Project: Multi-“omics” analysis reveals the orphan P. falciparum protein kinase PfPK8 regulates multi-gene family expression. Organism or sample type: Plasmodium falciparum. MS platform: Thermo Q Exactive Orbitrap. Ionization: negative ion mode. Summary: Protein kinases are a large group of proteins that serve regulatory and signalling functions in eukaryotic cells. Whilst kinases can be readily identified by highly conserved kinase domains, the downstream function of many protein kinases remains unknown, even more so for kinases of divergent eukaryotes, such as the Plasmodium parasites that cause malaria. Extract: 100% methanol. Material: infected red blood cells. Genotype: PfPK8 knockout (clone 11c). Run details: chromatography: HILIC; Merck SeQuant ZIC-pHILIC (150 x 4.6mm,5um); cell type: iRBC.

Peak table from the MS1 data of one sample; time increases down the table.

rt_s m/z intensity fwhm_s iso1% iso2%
254 88.286 5.1e4 8 - -
255 522.284 2.8e5 14 27 -
255 702.510 2.1e5 62 - -
255 253.144 1.8e5 14 - -
255 279.124 1.8e5 23 - -
255 243.196 1.2e5 7 - -
255 723.508 9.1e4 15 - -
255 287.186 8.6e4 11 - -
255 193.100 8.5e4 5 - -
255 223.004 7.2e4 15 - -
255 281.216 6.8e4 13 - -
255 286.273 5.1e4 9 - -
255 259.119 4.5e4 17 - -
256 807.559 2.7e5 56 - -
256 780.540 2.4e5 29 - -
256 90.953 1.0e5 9 - -
256 94.291 7.7e4 26 - -
256 311.236 5.2e4 31 - -
256 296.296 4.6e4 5 - -
257 413.197 2.5e5 23 - -
257 117.056 1.6e5 29 - -
257 830.588 1.2e5 9 - -
257 758.573 1.0e5 16 - -
257 284.285 5.0e4 10 - -
257 719.536 4.7e4 6 - -
258 597.305 4.5e5 13 - -
258 156.116 2.1e5 10 - -
258 143.035 9.8e4 39 - -
258 245.139 8.4e4 15 - -
258 803.566 8.0e4 9 - -
258 601.326 7.3e4 14 - -
259 313.239 4.1e5 10 - -
259 619.289 1.1e5 11 - -
259 281.265 1.1e5 20 - -
259 183.103 1.1e5 9 - -
259 277.144 7.0e4 28 - -
259 139.113 7.0e4 6 - -
260 257.139 4.3e5 13 - -
261 233.155 2.6e5 53 - -
261 89.024 1.5e5 6 - -
261 598.309 1.3e5 13 - -
261 689.495 1.1e5 10 - -
262 112.977 3.1e5 16 - -
262 241.144 2.2e5 11 - -
262 112.996 1.6e5 14 - -
262 299.150 1.1e5 10 - -
262 301.166 1.1e5 37 - -
262 155.108 9.9e4 7 - -
262 256.207 8.7e4 3 - -
262 88.286 5.0e4 12 - -
262 358.304 4.9e4 28 - -
263 229.181 1.2e5 7 - -
263 179.056 9.9e4 14 - -
263 781.544 9.7e4 6 - -
263 820.408 8.9e4 6 - -
263 281.233 5.0e4 8 - -
264 273.170 9.0e4 5 - -
264 299.259 7.8e4 4 - -
264 231.160 7.6e4 14 - -
264 177.121 7.6e4 14 - -
264 595.289 1.2e5 12 - -
265 824.591 7.1e4 28 - -
265 200.137 6.8e4 10 - -
266 280.265 4.4e5 52 - -
266 763.564 3.8e5 39 - -
266 571.289 2.5e5 11 - -
266 112.993 2.4e5 3 - -
266 123.902 1.2e5 8 - -
266 369.251 9.4e4 6 - -
266 228.124 8.3e4 19 - -
266 371.219 8.1e4 10 - -
266 269.139 7.8e4 5 - -
266 367.224 6.5e4 10 - -
267 208.062 2.5e5 9 - -
267 255.197 1.8e5 8 - -
267 173.118 1.8e5 14 - -
267 219.175 1.4e5 26 - -
267 144.067 9.1e4 11 - -
267 231.124 8.4e4 10 - -
267 285.135 7.8e4 6 - -
267 227.140 7.4e4 6 - -
267 833.578 7.3e4 6 - -
267 113.061 6.7e4 6 - -
268 299.223 3.9e5 9 22 -
268 224.093 1.7e5 9 - -
268 778.567 1.3e5 9 - -
268 125.097 1.0e5 9 - -
268 809.577 8.8e4 23 - -
268 182.989 6.7e4 17 - -
268 119.050 6.6e4 11 - -
269 243.124 4.3e5 14 - -
269 255.261 3.5e5 6 - -
269 112.994 3.2e5 4 - -
269 283.297 3.1e5 6 - -
269 149.108 2.9e5 9 - -
269 152.018 1.3e5 33 - -
269 283.207 1.2e5 21 - -
269 254.249 1.2e5 33 - -
269 336.327 9.6e4 19 - -
270 112.979 2.2e5 4 - -
